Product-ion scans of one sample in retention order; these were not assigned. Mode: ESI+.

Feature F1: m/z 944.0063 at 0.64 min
262.0032 ... 86.5
530.7767 ... 57.7
604.6977 ... 100.0
639.8198 ... 51.9
667.0676 ... 63.4
671.6658 ... 80.7
694.6685 ... 65.4
697.9036 ... 80.7
829.0455 ... 65.4
936.4279 ... 59.6

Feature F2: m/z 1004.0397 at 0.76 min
301.2093 ... 46.7
581.0492 ... 45.6
642.9088 ... 35.5
692.0683 ... 37.8
731.7002 ... 33.3
741.8998 ... 33.3
807.5922 ... 36.7
858.0150 ... 38.9
943.9741 ... 100.0
945.0278 ... 33.3

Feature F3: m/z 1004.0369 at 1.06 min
133.9732 ... 28.9
211.0840 ... 29.6
533.0448 ... 28.9
664.6390 ... 26.8
665.0496 ... 26.8
722.8617 ... 31.0
816.6347 ... 31.7
829.6481 ... 32.4
943.9936 ... 100.0
945.0067 ... 47.9

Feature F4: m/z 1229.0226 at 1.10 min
90.9761 ... 50.0
228.9526 ... 43.6
532.7092 ... 42.6
536.9299 ... 48.9
628.9382 ... 43.6
799.3907 ... 45.8
929.6559 ... 44.7
1034.5150 ... 45.8
1165.5408 ... 42.6
1229.0281 ... 100.0

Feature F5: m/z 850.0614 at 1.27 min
176.0001 ... 67.0
452.9190 ... 36.3
563.9738 ... 36.3
655.9193 ... 37.4
726.8322 ... 30.8
769.2818 ... 41.7
807.9484 ... 60.4
807.9932 ... 100.0
808.0689 ... 79.1
809.0197 ... 62.6

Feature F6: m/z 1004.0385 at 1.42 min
421.2178 ... 49.0
481.2878 ... 37.7
565.0182 ... 47.2
639.9202 ... 31.1
647.1553 ... 31.1
848.6205 ... 38.7
922.0367 ... 30.2
943.9901 ... 100.0
944.9904 ... 72.7
945.9772 ... 37.7

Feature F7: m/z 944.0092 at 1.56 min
107.9679 ... 24.9
395.4850 ... 20.8
487.8989 ... 18.5
537.2798 ... 37.6
623.9253 ... 24.9
664.7252 ... 23.1
683.5709 ... 19.7
832.4236 ... 26.0
897.7288 ... 35.8
943.9982 ... 100.0

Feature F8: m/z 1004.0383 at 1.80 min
437.6862 ... 44.3
485.7957 ... 33.0
578.7494 ... 47.4
599.8329 ... 35.1
753.2139 ... 50.5
832.1142 ... 49.5
905.6901 ... 35.1
943.9902 ... 100.0
944.0687 ... 43.3
944.9923 ... 91.7

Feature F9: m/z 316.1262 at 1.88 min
119.0872 ... 58.3
123.0773 ... 100.0
131.0610 ... 64.8
135.1180 ... 48.3
142.0314 ... 54.9
146.0754 ... 47.2
154.0291 ... 54.9
191.1845 ... 45.0
260.0493 ... 93.4
262.0513 ... 57.1

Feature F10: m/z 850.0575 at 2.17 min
135.0025 ... 58.9
207.1208 ... 44.4
348.9615 ... 44.4
408.8154 ... 48.9
431.9218 ... 42.2
460.9937 ... 43.3
543.9438 ... 60.0
675.9902 ... 62.2
678.9377 ... 41.1
807.9994 ... 100.0

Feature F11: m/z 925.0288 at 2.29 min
247.9260 ... 6.5
250.9130 ... 5.6
565.9614 ... 7.7
677.9847 ... 18.9
678.9655 ... 7.1
789.9855 ... 18.9
791.0110 ... 5.5
922.0118 ... 100.0
922.1287 ... 7.6
923.0133 ... 58.9

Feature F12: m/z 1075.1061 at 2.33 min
150.9971 ... 42.4
154.0535 ... 55.4
154.0927 ... 100.0
155.0792 ... 45.7
278.0665 ... 48.9
419.3699 ... 44.6
488.7220 ... 32.6
966.4353 ... 51.1
983.8872 ... 31.5
1065.3601 ... 37.0

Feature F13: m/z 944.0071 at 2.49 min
132.9890 ... 97.8
145.0599 ... 87.0
499.1475 ... 80.4
537.3958 ... 67.4
603.8517 ... 67.4
605.7557 ... 80.4
663.1107 ... 71.7
687.7463 ... 73.9
690.1807 ... 67.4
923.9000 ... 100.0

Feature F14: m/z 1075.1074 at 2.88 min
153.0676 ... 59.8
154.0497 ... 38.0
154.0970 ... 100.0
157.0882 ... 33.7
208.1015 ... 41.3
329.2312 ... 38.0
639.1300 ... 33.7
716.0170 ... 33.7
763.8477 ... 66.3
943.9949 ... 38.0

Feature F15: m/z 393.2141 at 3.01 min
107.9680 ... 62.5
111.0903 ... 85.9
142.9486 ... 64.1
149.0242 ... 70.3
156.1344 ... 60.9
164.9241 ... 68.8
197.0578 ... 70.3
295.0859 ... 87.5
309.1613 ... 100.0
387.1429 ... 76.6

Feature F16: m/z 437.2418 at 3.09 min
163.1221 ... 73.8
166.9624 ... 47.6
317.8160 ... 73.8
331.2028 ... 63.9
332.8674 ... 83.6
357.2194 ... 63.9
388.9270 ... 100.0
433.9805 ... 54.1

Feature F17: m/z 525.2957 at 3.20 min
197.9473 ... 25.8
209.1279 ... 35.1
241.0396 ... 29.8
295.9036 ... 33.1
316.8691 ... 29.2
442.0024 ... 26.5
442.9569 ... 32.4
462.8074 ... 30.5
511.1129 ... 32.4
525.2892 ... 100.0

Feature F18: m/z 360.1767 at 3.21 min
65.0866 ... 48.4
176.9386 ... 50.5
217.0794 ... 50.5
217.1207 ... 69.5
245.1069 ... 79.0
258.0622 ... 47.4
299.9676 ... 48.4
316.1811 ... 100.0
317.1801 ... 48.4
318.1813 ... 50.5

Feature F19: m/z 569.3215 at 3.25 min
50.0200 ... 87.7
191.0415 ... 100.0
219.9331 ... 93.9
239.8974 ... 69.4
280.8709 ... 85.7
321.0952 ... 81.6
323.2314 ... 71.4
342.9237 ... 87.7
450.8790 ... 71.4
506.2240 ... 69.4

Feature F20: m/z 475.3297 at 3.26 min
183.0987 ... 86.7
292.8894 ... 84.5
300.8089 ... 68.9
323.2278 ... 100.0
324.8293 ... 84.5
338.9877 ... 97.8
351.3783 ... 93.3
371.8209 ... 100.0
419.7810 ... 68.9
457.3128 ... 82.3

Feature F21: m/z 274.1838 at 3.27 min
134.9400 ... 18.0
141.0690 ... 16.1
171.1014 ... 27.7
184.1113 ... 53.1
185.1193 ... 100.0
186.1186 ... 34.7
198.1305 ... 49.2
199.1306 ... 16.7
201.0481 ... 43.4
235.9496 ... 19.6

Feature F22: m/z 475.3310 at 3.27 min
204.9183 ... 100.0
278.9132 ... 62.2
329.1988 ... 62.2
341.2380 ... 58.5
344.3037 ... 56.6
374.2775 ... 84.9
380.8985 ... 73.6
451.3697 ... 60.4
458.3181 ... 73.6
473.7162 ... 58.5

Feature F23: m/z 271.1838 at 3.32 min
143.0366 ... 21.0
153.0978 ... 20.4
170.0943 ... 28.0
171.1076 ... 26.8
183.1026 ... 26.1
184.1120 ... 78.0
185.1175 ... 94.3
186.1223 ... 23.3
198.1268 ... 100.0
226.1582 ... 20.4

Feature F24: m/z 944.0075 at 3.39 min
147.0056 ... 75.5
226.9422 ... 100.0
288.1390 ... 69.4
327.3634 ... 81.6
396.6934 ... 67.3
465.0021 ... 67.3
485.8089 ... 81.6
697.6251 ... 75.5
697.8564 ... 71.4
792.4167 ... 67.3

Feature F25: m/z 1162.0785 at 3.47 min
123.0421 ... 15.5
175.0429 ... 16.8
181.0525 ... 24.7
241.0695 ... 100.0
242.0695 ... 13.1
243.0740 ... 14.8
304.0697 ... 16.5
745.8583 ... 15.1
846.5411 ... 14.4
911.8644 ... 16.8

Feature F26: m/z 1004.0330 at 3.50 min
107.9659 ... 32.8
301.2061 ... 29.4
352.9695 ... 37.0
394.8322 ... 26.9
442.2824 ... 27.7
829.9852 ... 33.6
854.0501 ... 36.1
943.9879 ... 100.0
944.0560 ... 37.8
944.9940 ... 30.2

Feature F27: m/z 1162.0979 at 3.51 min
181.0430 ... 18.5
241.0688 ... 100.0
243.0716 ... 16.7
384.6873 ... 19.2
442.3537 ... 13.9
450.9596 ... 12.8
622.4996 ... 23.5
694.2383 ... 18.2
916.7203 ... 13.9
1108.6323 ... 14.2

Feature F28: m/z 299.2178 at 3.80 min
168.0776 ... 31.9
171.0398 ... 30.7
184.1131 ... 60.1
185.1199 ... 84.7
186.1261 ... 31.3
198.1231 ... 48.5
212.1450 ... 100.0
224.1399 ... 52.8
254.1913 ... 73.0
289.1094 ... 31.9

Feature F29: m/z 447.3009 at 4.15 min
135.0048 ... 80.3
194.9651 ... 66.1
268.1338 ... 100.0
284.9351 ... 60.7
300.8954 ... 57.1
323.2235 ... 82.1
357.2603 ... 66.1
357.8625 ... 60.7
359.2493 ... 50.0
420.8177 ... 48.2

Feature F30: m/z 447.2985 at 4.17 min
88.0219 ... 86.4
122.9471 ... 77.9
132.8558 ... 100.0
149.0273 ... 74.5
156.9410 ... 79.6
172.9190 ... 71.2
173.0603 ... 81.4
230.9776 ... 84.7
333.1538 ... 77.9
347.8543 ... 77.9

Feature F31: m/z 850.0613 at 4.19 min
313.1951 ... 41.1
357.0082 ... 51.6
411.9521 ... 45.3
457.9176 ... 46.3
525.1380 ... 54.7
528.5459 ... 38.9
563.9783 ... 48.4
656.9589 ... 47.4
807.9845 ... 89.5
808.9961 ... 100.0

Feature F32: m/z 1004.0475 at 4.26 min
195.8832 ... 36.9
474.7780 ... 40.8
564.9568 ... 42.7
601.8917 ... 35.9
692.4618 ... 54.3
711.6834 ... 35.9
853.7712 ... 35.9
895.6613 ... 35.0
943.9715 ... 38.8
944.0101 ... 100.0

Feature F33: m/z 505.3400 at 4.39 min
157.1780 ... 9.9
158.9320 ... 13.8
223.0731 ... 14.0
228.1641 ... 11.9
251.1676 ... 11.9
280.8411 ... 10.9
331.2081 ... 12.1
341.1424 ... 10.7
456.6792 ... 10.9
505.3355 ... 100.0

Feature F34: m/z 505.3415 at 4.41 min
158.1502 ... 84.5
230.9656 ... 84.5
249.1530 ... 100.0
254.8399 ... 82.8
311.0961 ... 86.2
316.8337 ... 100.0
407.1513 ... 82.8
427.5157 ... 88.0
429.2746 ... 91.4
448.2927 ... 82.8

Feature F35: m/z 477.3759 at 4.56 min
189.7951 ... 30.2
196.1037 ... 28.6
231.1777 ... 18.5
240.1231 ... 21.2
243.0929 ... 25.4
250.1753 ... 100.0
251.1396 ... 20.1
251.1761 ... 37.6
343.8908 ... 18.0
368.1696 ... 25.4

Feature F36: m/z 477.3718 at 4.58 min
99.1060 ... 13.8
204.9329 ... 12.8
223.1864 ... 21.8
250.1770 ... 100.0
251.1830 ... 36.2
286.1092 ... 12.5
327.9835 ... 13.5
385.0080 ... 13.5
396.8287 ... 12.8
420.6510 ... 16.0

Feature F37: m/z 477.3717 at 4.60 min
133.9846 ... 13.4
182.9965 ... 17.2
242.9094 ... 13.1
250.1757 ... 100.0
251.1847 ... 33.7
300.8298 ... 15.4
341.2306 ... 15.1
361.2514 ... 13.4
387.0447 ... 14.2
475.3188 ... 13.4

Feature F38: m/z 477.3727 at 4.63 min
159.0877 ... 8.3
159.8693 ... 8.3
250.0617 ... 9.5
250.1768 ... 100.0
251.1802 ... 25.3
252.1812 ... 9.1
313.2199 ... 8.3
321.0955 ... 9.7
356.8655 ... 9.1
411.5040 ... 10.1

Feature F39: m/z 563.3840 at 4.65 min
97.0287 ... 3.5
117.9996 ... 4.3
164.9191 ... 3.3
250.1722 ... 3.5
327.1262 ... 3.5
334.1287 ... 3.7
391.0534 ... 3.5
396.4521 ... 3.9
429.2751 ... 3.4
563.3780 ... 100.0

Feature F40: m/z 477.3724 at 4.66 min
92.0958 ... 8.1
115.0883 ... 7.5
116.0233 ... 8.8
140.0439 ... 9.5
185.2220 ... 8.2
229.0040 ... 7.9
250.1772 ... 100.0
251.1791 ... 25.0
295.2093 ... 7.5
475.2873 ... 12.0

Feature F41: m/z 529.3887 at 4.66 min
123.1151 ... 37.8
128.0304 ... 37.8
140.1427 ... 100.0
141.1554 ... 35.5
250.1912 ... 49.6
284.1398 ... 37.8
316.2922 ... 40.0
342.2570 ... 62.9
367.1499 ... 40.0
482.3797 ... 70.4

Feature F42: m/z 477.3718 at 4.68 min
172.1117 ... 21.2
189.0529 ... 16.3
248.9243 ... 18.0
250.1784 ... 100.0
251.1795 ... 23.0
259.0420 ... 17.3
275.9933 ... 17.3
314.8395 ... 17.7
429.2820 ... 16.6
475.2894 ... 21.2

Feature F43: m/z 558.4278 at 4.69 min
117.0913 ... 96.4
165.1264 ... 80.0
170.1174 ... 83.6
179.1059 ... 90.9
220.0903 ... 85.4
280.8719 ... 69.1
315.9317 ... 72.7
328.1965 ... 83.6
394.8809 ... 76.4
456.8378 ... 100.0

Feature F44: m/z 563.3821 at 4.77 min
136.0475 ... 76.4
158.0927 ... 63.2
175.0903 ... 73.7
184.9890 ... 55.3
233.1182 ... 48.7
311.2576 ... 55.3
332.8491 ... 52.7
381.0813 ... 51.3
408.8036 ... 50.0
534.8889 ... 100.0

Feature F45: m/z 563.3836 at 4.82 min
191.8348 ... 81.7
232.1408 ... 70.0
247.0714 ... 85.0
337.8422 ... 80.0
344.1673 ... 80.0
347.2573 ... 78.3
353.8342 ... 81.7
412.2231 ... 80.0
498.8674 ... 75.0
561.3673 ... 100.0

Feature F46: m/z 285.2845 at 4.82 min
154.0696 ... 50.0
154.9504 ... 60.2
166.9957 ... 55.1
170.9592 ... 37.7
175.9156 ... 41.8
196.1096 ... 49.0
197.1088 ... 58.2
198.1209 ... 43.9
230.9203 ... 43.9
283.2249 ... 100.0

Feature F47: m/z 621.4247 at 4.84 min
215.1253 ... 22.2
292.8441 ... 21.7
300.9198 ... 22.2
318.0962 ... 21.3
323.2176 ... 21.3
354.1900 ... 24.9
402.0711 ... 24.0
477.2709 ... 22.2
497.8766 ... 21.3
621.4225 ... 100.0

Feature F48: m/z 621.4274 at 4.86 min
102.0701 ... 81.7
299.9953 ... 68.3
321.1920 ... 100.0
323.3859 ... 71.7
347.1535 ... 76.7
382.0456 ... 76.7
416.1360 ... 75.0
447.2990 ... 71.7
454.4537 ... 70.0
530.9561 ... 68.3

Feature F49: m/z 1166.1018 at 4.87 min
246.0739 ... 100.0
253.1589 ... 51.9
413.2058 ... 35.2
414.8338 ... 61.1
430.9837 ... 48.1
510.2495 ... 41.7
784.6990 ... 50.0
798.6484 ... 36.1
940.0683 ... 38.0
989.7833 ... 36.1

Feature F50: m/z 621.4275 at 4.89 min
126.0652 ... 75.4
149.1344 ... 78.7
273.1862 ... 75.4
329.1918 ... 90.2
374.4434 ... 75.4
407.3201 ... 83.6
429.6748 ... 78.7
430.9836 ... 100.0
435.6943 ... 98.3
494.5382 ... 77.0

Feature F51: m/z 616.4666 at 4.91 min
123.1217 ... 90.7
183.1906 ... 81.5
323.2248 ... 100.0
325.2819 ... 81.5
355.1683 ... 74.1
383.9151 ... 96.3
409.9594 ... 87.1
462.1399 ... 74.1
500.9456 ... 92.6
518.0251 ... 75.9

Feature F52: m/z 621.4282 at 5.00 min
133.1337 ... 17.0
134.9980 ... 16.3
140.9473 ... 16.3
278.9833 ... 19.6
284.0524 ... 16.3
312.8715 ... 18.1
531.8370 ... 16.7
561.3490 ... 18.8
619.3927 ... 25.4
621.4207 ... 100.0

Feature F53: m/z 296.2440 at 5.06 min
63.8831 ... 81.4
114.9707 ... 81.4
140.9212 ... 76.2
181.0925 ... 71.2
184.1099 ... 72.9
188.0740 ... 64.4
196.1159 ... 93.2
197.1110 ... 71.2
218.8808 ... 84.7
255.1575 ... 100.0

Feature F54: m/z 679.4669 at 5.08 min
170.9774 ... 83.7
185.0891 ... 81.6
191.1132 ... 100.0
287.0825 ... 79.6
311.2961 ... 91.9
372.0669 ... 95.9
423.1564 ... 89.8
546.8024 ... 98.0
562.9529 ... 89.8
607.0836 ... 85.7

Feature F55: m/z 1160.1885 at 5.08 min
107.9701 ... 29.7
131.0361 ... 20.3
159.0751 ... 25.8
207.1533 ... 24.2
221.2339 ... 22.5
232.1255 ... 22.5
239.1604 ... 100.0
240.1703 ... 22.5
735.6851 ... 21.4
894.6016 ... 20.9

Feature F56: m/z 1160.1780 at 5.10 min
56.9162 ... 22.2
167.0060 ... 18.9
238.8383 ... 24.9
239.1633 ... 100.0
241.1635 ... 24.9
527.0602 ... 23.8
558.8804 ... 19.5
941.8870 ... 22.2
943.9917 ... 22.7
967.5365 ... 23.2

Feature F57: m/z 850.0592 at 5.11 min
154.9974 ... 40.9
203.0480 ... 35.6
458.8596 ... 35.6
550.7515 ... 40.0
560.5661 ... 44.3
564.0113 ... 40.9
589.1717 ... 40.9
702.0320 ... 42.6
774.6896 ... 51.3
807.9866 ... 100.0

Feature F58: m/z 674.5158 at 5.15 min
117.0953 ... 83.3
204.9240 ... 80.0
309.1717 ... 68.3
313.2339 ... 70.0
388.2635 ... 71.7
456.7643 ... 75.0
463.4754 ... 100.0
468.0456 ... 63.3
473.9458 ... 98.3
490.1174 ... 65.0

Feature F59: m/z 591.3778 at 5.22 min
162.1371 ... 27.4
223.0939 ... 32.9
301.1578 ... 28.7
309.1479 ... 28.7
398.9083 ... 31.1
430.2811 ... 28.1
487.3195 ... 28.7
545.3615 ... 64.0
579.6929 ... 34.8
591.3701 ... 100.0

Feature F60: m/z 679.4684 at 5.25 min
180.1164 ... 41.3
206.0682 ... 46.8
270.0667 ... 45.0
293.1574 ... 42.2
301.8596 ... 42.2
327.8498 ... 43.1
338.8306 ... 47.7
362.8649 ... 44.1
375.8542 ... 46.8
677.4459 ... 100.0

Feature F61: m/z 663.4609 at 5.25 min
214.0844 ... 47.7
341.2308 ... 44.0
359.0987 ... 46.8
370.9392 ... 40.4
467.9081 ... 43.1
495.2409 ... 57.8
551.3383 ... 100.0
551.8592 ... 45.9
552.3298 ... 55.0
574.1814 ... 41.3

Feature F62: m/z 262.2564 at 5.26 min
106.0661 ... 40.9
128.9598 ... 46.2
133.1038 ... 55.9
145.0647 ... 46.2
148.1177 ... 53.8
180.8169 ... 55.9
180.9909 ... 46.2
191.1683 ... 49.5
232.8630 ... 49.5
262.2566 ... 100.0

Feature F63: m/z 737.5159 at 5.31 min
116.1024 ... 74.5
188.9211 ... 82.4
271.1437 ... 80.4
292.9051 ... 72.5
346.2304 ... 82.4
453.9866 ... 70.6
528.7427 ... 78.4
611.7559 ... 100.0
735.4906 ... 86.3
735.6579 ... 72.5

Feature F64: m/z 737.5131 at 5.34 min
133.9754 ... 79.7
152.1192 ... 78.0
332.1520 ... 71.2
352.1102 ... 93.3
456.8834 ... 79.7
471.7818 ... 74.6
516.7299 ... 81.4
563.3826 ... 72.9
580.0141 ... 100.0
735.4637 ... 100.0

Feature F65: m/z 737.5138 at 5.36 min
90.9742 ... 66.7
135.0026 ... 98.5
406.2643 ... 71.2
418.2335 ... 100.0
426.1999 ... 81.8
494.9676 ... 71.2
546.3792 ... 68.2
640.4395 ... 72.7
685.9103 ... 78.8
710.7391 ... 68.2

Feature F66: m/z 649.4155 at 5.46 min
323.2460 ... 18.3
335.1877 ... 27.2
381.6641 ... 25.7
416.8789 ... 20.3
424.1764 ... 19.3
469.3123 ... 19.3
527.9788 ... 21.8
603.4175 ... 59.9
621.7849 ... 27.7
649.4084 ... 100.0

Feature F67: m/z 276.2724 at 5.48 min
106.0657 ... 46.3
107.0681 ... 34.3
109.9644 ... 31.3
150.0958 ... 34.3
204.1767 ... 35.8
229.9351 ... 45.5
241.1134 ... 37.3
244.8580 ... 32.1
274.1834 ... 32.1
276.2684 ... 100.0

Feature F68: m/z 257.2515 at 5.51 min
143.0795 ... 23.1
157.0783 ... 27.2
161.1048 ... 30.1
168.9276 ... 28.3
170.1001 ... 24.3
171.1064 ... 100.0
184.1156 ... 23.7
186.1031 ... 26.0
198.9229 ... 23.1
208.1103 ... 21.4

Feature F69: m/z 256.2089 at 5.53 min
156.0868 ... 25.6
157.0840 ... 22.5
170.1011 ... 29.4
171.1040 ... 100.0
172.1083 ... 45.9
181.1035 ... 18.4
183.1179 ... 19.3
184.1155 ... 28.5
185.0269 ... 21.8
225.1470 ... 17.4

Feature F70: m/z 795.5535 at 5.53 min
165.0187 ... 22.2
394.0699 ... 20.2
397.1220 ... 21.2
424.0170 ... 22.7
454.8060 ... 21.7
519.8660 ... 19.7
671.2952 ... 29.6
685.4467 ... 20.2
771.4586 ... 20.7
795.5464 ... 100.0

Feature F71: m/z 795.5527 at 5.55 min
253.0448 ... 100.0
376.0009 ... 63.5
406.8221 ... 63.5
423.3203 ... 80.8
529.7413 ... 90.4
564.8010 ... 75.0
638.2051 ... 69.2
675.6490 ... 65.4
685.4218 ... 75.0
792.1313 ... 92.3

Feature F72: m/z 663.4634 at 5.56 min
145.0503 ... 24.9
383.1342 ... 78.2
439.2050 ... 40.1
440.2022 ... 37.6
490.2278 ... 24.9
495.2632 ... 100.0
513.2434 ... 27.9
551.3323 ... 35.0
552.3225 ... 74.1
607.3885 ... 38.6

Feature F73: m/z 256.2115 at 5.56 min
46.9808 ... 36.2
71.9021 ... 56.2
130.9313 ... 37.1
136.9730 ... 49.5
167.0832 ... 46.7
167.9178 ... 38.1
171.1058 ... 100.0
210.1163 ... 42.9
226.1604 ... 40.9
239.1061 ... 56.2

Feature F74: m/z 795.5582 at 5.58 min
133.9799 ... 66.6
174.0882 ... 68.6
467.7742 ... 100.0
472.0757 ... 64.7
533.2877 ... 80.4
567.9789 ... 64.7
599.0872 ... 84.3
648.7917 ... 74.5
690.5043 ... 74.5
726.2574 ... 64.7

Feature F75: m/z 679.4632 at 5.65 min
71.0658 ... 80.0
254.9226 ... 88.9
289.1603 ... 82.2
338.1093 ... 80.0
342.9647 ... 73.3
410.3342 ... 75.5
460.7974 ... 84.4
495.2688 ... 100.0
541.0979 ... 100.0
607.3929 ... 80.0

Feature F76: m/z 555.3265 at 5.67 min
117.9585 ... 24.5
120.9669 ... 29.2
177.0297 ... 40.4
231.9770 ... 27.1
233.0898 ... 55.9
285.8699 ... 30.3
289.1495 ... 100.0
290.1529 ... 27.7
448.1705 ... 25.5
523.2929 ... 38.3

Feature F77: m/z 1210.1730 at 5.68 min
233.0810 ... 22.4
234.0886 ... 21.2
250.9312 ... 20.8
289.1563 ... 100.0
290.1583 ... 33.5
677.7717 ... 20.4
708.7613 ... 18.4
836.0923 ... 20.4
929.0067 ... 18.8
963.6837 ... 21.6

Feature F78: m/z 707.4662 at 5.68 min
129.9902 ... 17.3
299.0239 ... 23.0
312.7939 ... 21.7
409.1739 ... 19.5
426.9315 ... 18.6
431.2480 ... 17.7
441.3023 ... 31.0
661.4645 ... 24.3
705.8553 ... 18.1
707.4626 ... 100.0

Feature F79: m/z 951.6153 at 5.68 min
192.9418 ... 27.0
216.9360 ... 43.1
287.1636 ... 40.9
318.7035 ... 27.7
676.9585 ... 27.7
685.4448 ... 100.0
686.4329 ... 77.4
687.4390 ... 56.2
746.7501 ... 33.6
905.3253 ... 31.4

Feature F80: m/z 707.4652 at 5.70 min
247.1278 ... 25.7
455.8719 ... 27.9
482.8221 ... 28.7
557.6299 ... 30.2
563.1140 ... 25.7
659.3850 ... 26.5
661.4258 ... 30.2
662.4499 ... 31.6
680.4950 ... 27.9
707.4554 ... 100.0

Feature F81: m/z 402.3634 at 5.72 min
101.9916 ... 20.9
121.1004 ... 18.5
140.0460 ... 24.4
149.1294 ... 18.9
197.0856 ... 18.1
220.8817 ... 18.5
254.1603 ... 18.5
283.2619 ... 100.0
284.2639 ... 23.2
307.0894 ... 18.9

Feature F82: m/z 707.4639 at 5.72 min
261.9194 ... 64.9
289.1500 ... 64.9
330.9090 ... 100.0
394.9866 ... 78.9
415.4741 ... 82.4
423.8239 ... 87.7
458.9702 ... 75.5
469.8385 ... 93.0
495.2905 ... 68.4
705.3949 ... 68.4

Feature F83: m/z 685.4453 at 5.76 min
112.0805 ... 19.7
138.0559 ... 20.7
336.1651 ... 20.2
355.1682 ... 26.3
365.9461 ... 22.1
383.1354 ... 20.7
419.1786 ... 22.5
442.0400 ... 23.0
599.7844 ... 22.5
685.4399 ... 100.0

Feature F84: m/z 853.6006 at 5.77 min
226.9573 ... 95.2
295.0791 ... 88.1
319.0410 ... 88.1
374.1815 ... 100.0
375.1908 ... 95.2
440.7354 ... 85.7
447.3029 ... 92.8
457.9265 ... 92.8
505.7321 ... 100.0
686.8696 ... 100.0

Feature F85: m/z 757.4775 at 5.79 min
77.9109 ... 97.9
156.9836 ... 87.8
158.9622 ... 87.8
193.0856 ... 85.7
217.8105 ... 87.8
287.1468 ... 93.8
419.2190 ... 87.8
538.3883 ... 93.8
630.5956 ... 91.8
749.4884 ... 100.0

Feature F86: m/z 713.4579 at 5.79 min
172.0644 ... 100.0
173.0684 ... 82.0
181.9750 ... 100.0
359.2006 ... 98.0
364.9000 ... 90.0
421.8598 ... 82.0
465.1771 ... 90.0
503.0950 ... 96.0
543.5219 ... 88.0
545.8119 ... 84.0

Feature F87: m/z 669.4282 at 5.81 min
171.0618 ... 96.6
243.1273 ... 91.5
261.0827 ... 88.2
267.0530 ... 88.2
318.2737 ... 100.0
373.9373 ... 98.3
383.1393 ... 89.8
389.1544 ... 89.8
595.6241 ... 88.2
661.4766 ... 98.3

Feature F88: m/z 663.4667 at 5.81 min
147.1214 ... 13.7
159.1404 ... 12.7
371.1884 ... 14.2
383.1347 ... 15.3
439.1999 ... 26.5
495.2638 ... 100.0
496.2604 ... 36.6
551.3267 ... 67.7
552.3364 ... 15.3
607.3906 ... 23.2

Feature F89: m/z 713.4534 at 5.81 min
170.9618 ... 96.1
199.1110 ... 84.3
228.1311 ... 92.2
360.9831 ... 88.3
387.2133 ... 100.0
410.8664 ... 82.4
479.3166 ... 82.4
507.3447 ... 92.2
527.7642 ... 84.3
573.2565 ... 96.1

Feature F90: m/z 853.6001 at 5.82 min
107.9742 ... 27.3
441.1492 ... 30.6
537.3588 ... 26.8
569.4411 ... 30.1
608.6982 ... 29.5
675.7834 ... 25.1
706.9185 ... 26.2
807.9684 ... 27.9
808.0186 ... 37.2
853.5889 ... 100.0

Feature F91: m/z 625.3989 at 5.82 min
125.0571 ... 5.9
287.1509 ... 11.3
364.0335 ... 7.2
382.1855 ... 6.2
391.2065 ... 6.8
479.4386 ... 8.6
496.7137 ... 6.2
551.7095 ... 8.0
608.6393 ... 6.8
625.3926 ... 100.0

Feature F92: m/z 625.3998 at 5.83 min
156.0820 ... 49.1
199.0908 ... 62.3
215.0968 ... 50.0
227.1195 ... 77.4
232.1651 ... 47.2
287.1469 ... 100.0
315.3896 ... 60.4
331.1588 ... 53.8
391.1884 ... 78.3
585.1780 ... 52.8

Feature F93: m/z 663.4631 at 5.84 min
327.0763 ... 41.9
383.1349 ... 99.2
439.2038 ... 81.4
440.1909 ... 34.5
440.2007 ... 45.3
495.2639 ... 100.0
496.2680 ... 43.8
551.3262 ... 64.4
552.3320 ... 52.0
607.3997 ... 44.6

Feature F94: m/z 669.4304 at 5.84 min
120.9843 ... 100.0
162.0078 ... 77.8
188.0739 ... 85.2
199.0912 ... 74.0
269.0241 ... 74.0
281.9160 ... 81.5
304.1423 ... 70.4
367.3405 ... 70.4
406.8658 ... 72.2
463.2353 ... 75.9

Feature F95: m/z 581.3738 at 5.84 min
111.0440 ... 6.9
155.0636 ... 15.1
243.1338 ... 6.4
259.1181 ... 11.3
315.1599 ... 7.3
348.1624 ... 7.5
476.2925 ... 6.5
483.1407 ... 6.6
576.3862 ... 6.4
581.3664 ... 100.0

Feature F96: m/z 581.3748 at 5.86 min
103.8736 ... 57.0
287.1230 ... 55.8
287.1466 ... 57.0
304.1425 ... 60.5
313.6673 ... 65.1
434.3988 ... 72.1
469.2348 ... 100.0
471.0948 ... 54.7
506.3184 ... 65.1
530.1717 ... 60.5

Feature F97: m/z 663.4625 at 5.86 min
327.0734 ... 39.6
383.1449 ... 26.2
384.1408 ... 17.8
439.1998 ... 54.9
440.2002 ... 24.5
495.2666 ... 100.0
496.2635 ... 33.7
551.3249 ... 23.5
552.3192 ... 20.3
607.3987 ... 25.7

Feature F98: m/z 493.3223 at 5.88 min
88.0760 ... 87.1
111.0441 ... 100.0
128.0369 ... 88.9
155.0692 ... 85.2
171.0606 ... 90.8
224.0044 ... 81.5
262.1094 ... 98.2
323.2388 ... 87.1
341.2232 ... 85.2
372.1090 ... 88.9

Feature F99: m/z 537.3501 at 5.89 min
155.0741 ... 87.0
184.1344 ... 96.3
272.1409 ... 94.5
282.9161 ... 92.6
295.6809 ... 92.6
303.1367 ... 96.3
367.1461 ... 88.9
376.9854 ... 100.0
427.9970 ... 85.2
535.3488 ... 88.9

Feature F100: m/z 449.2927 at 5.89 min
146.9090 ... 11.6
150.0983 ... 15.0
199.0884 ... 12.5
200.0444 ... 11.9
214.9529 ... 12.2
216.0924 ... 14.7
232.7505 ... 11.9
337.1655 ... 15.0
344.8320 ... 14.5
449.2881 ... 100.0

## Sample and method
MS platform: maXis
Dose: 10 µM
Run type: standard
Extract: methanol
Dataset: NIH Pharmacologically Active Library
